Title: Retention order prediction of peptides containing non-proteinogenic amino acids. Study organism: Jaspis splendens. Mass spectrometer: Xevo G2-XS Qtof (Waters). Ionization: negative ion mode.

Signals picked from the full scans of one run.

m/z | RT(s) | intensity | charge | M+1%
135.042 | 355 | 4.2e2 | - | -
431.096 | 355 | 5.6e2 | - | -
342.079 | 355 | 3.7e2 | - | -
358.033 | 355 | 2.5e2 | - | -
133.036 | 355 | 3.2e2 | - | -
301.075 | 355 | 4.2e2 | - | -
301.069 | 356 | 3.0e2 | - | -
173.116 | 356 | 3.5e2 | - | -
554.137 | 356 | 4.1e2 | - | -
301.072 | 356 | 4.6e2 | - | -
173.120 | 357 | 3.2e2 | - | -
299.038 | 357 | 2.7e2 | - | -
301.055 | 357 | 2.4e2 | - | -
431.093 | 357 | 6.3e2 | - | -
554.146 | 358 | 2.9e2 | - | -
385.058 | 358 | 2.4e2 | - | -
116.934 | 358 | 3.7e2 | - | -
554.147 | 358 | 3.4e2 | - | -
358.026 | 358 | 2.6e2 | - | -
431.101 | 359 | 6.1e2 | - | -
100.933 | 359 | 3.0e2 | - | -
255.066 | 359 | 2.9e2 | - | -
173.119 | 359 | 4.6e2 | - | -
431.094 | 360 | 6.0e2 | - | -
553.139 | 360 | 6.6e2 | - | -
343.072 | 360 | 4.2e2 | - | -
374.101 | 360 | 2.5e2 | - | -
179.036 | 360 | 3.2e2 | - | -
343.098 | 361 | 4.0e2 | - | -
255.068 | 361 | 3.5e2 | - | -
553.130 | 361 | 2.9e2 | - | -
299.048 | 361 | 4.3e2 | - | -
343.079 | 361 | 6.9e2 | - | -
431.112 | 361 | 3.2e2 | - | -
431.091 | 361 | 3.4e2 | - | -
116.932 | 361 | 4.0e2 | - | -
521.114 | 362 | 3.8e2 | - | -
255.065 | 363 | 2.3e2 | - | -
343.075 | 363 | 4.0e2 | - | -
431.098 | 363 | 6.0e2 | - | -
255.070 | 363 | 2.5e2 | - | -
519.094 | 364 | 3.3e2 | 1 | 54
100.936 | 364 | 2.6e2 | - | -
299.057 | 364 | 2.5e2 | - | -
431.094 | 364 | 3.7e2 | - | -
519.098 | 365 | 3.0e2 | - | -
373.099 | 365 | 3.9e2 | - | -
299.046 | 365 | 5.3e2 | - | -
215.130 | 365 | 4.0e2 | - | -
256.070 | 366 | 2.3e2 | - | -
431.106 | 366 | 5.4e2 | - | -
187.135 | 366 | 3.1e2 | - | -
287.086 | 366 | 4.3e2 | - | -
299.040 | 366 | 2.8e2 | - | -
297.156 | 366 | 3.7e2 | - | -
373.093 | 367 | 3.8e2 | - | -
100.930 | 367 | 2.4e2 | - | -
295.965 | 367 | 2.4e2 | - | -
100.933 | 367 | 3.4e2 | - | -
455.044 | 367 | 2.8e2 | - | -
472.040 | 367 | 3.8e2 | 1 | 16
475.115 | 368 | 5.8e2 | - | -
295.956 | 368 | 6.1e2 | - | -
548.084 | 368 | 2.7e2 | - | -
500.055 | 368 | 2.5e2 | - | -
373.086 | 368 | 4.5e2 | - | -
431.096 | 368 | 5.9e2 | - | -
554.040 | 368 | 2.8e2 | - | -
431.114 | 368 | 3.8e2 | 1 | 22
343.078 | 368 | 3.4e2 | - | -
232.992 | 368 | 3.2e2 | - | -
367.984 | 368 | 4.0e2 | - | -
265.152 | 368 | 3.4e2 | - | -
455.038 | 368 | 2.5e2 | - | -
373.100 | 368 | 3.1e2 | - | -
476.126 | 369 | 3.4e2 | - | -
521.119 | 369 | 3.8e2 | - | -
322.986 | 369 | 3.4e2 | - | -
632.108 | 369 | 3.0e2 | - | -
187.135 | 369 | 2.4e2 | - | -
439.058 | 369 | 5.9e2 | - | -
432.101 | 369 | 3.5e2 | - | -
589.102 | 369 | 3.0e2 | - | -
173.118 | 369 | 2.7e2 | - | -
277.988 | 369 | 6.3e2 | - | -
455.047 | 369 | 5.8e2 | - | -
424.037 | 369 | 2.6e2 | - | -
232.988 | 369 | 4.2e2 | - | -
564.078 | 369 | 3.6e2 | - | -
457.042 | 369 | 3.5e2 | - | -
373.092 | 369 | 3.0e2 | - | -
297.153 | 369 | 6.2e2 | - | -
764.157 | 369 | 3.4e2 | - | -
179.035 | 369 | 2.9e2 | - | -
604.096 | 369 | 2.4e2 | - | -
295.951 | 369 | 6.3e2 | - | -
500.041 | 369 | 4.9e2 | - | -
440.038 | 369 | 3.1e2 | - | -
632.089 | 369 | 2.7e2 | - | -
500.033 | 369 | 4.4e2 | - | -
